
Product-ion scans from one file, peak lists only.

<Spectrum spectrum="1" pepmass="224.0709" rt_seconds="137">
<MZ>224.0709</MZ>
<rel_int>100</rel_int>
</Spectrum>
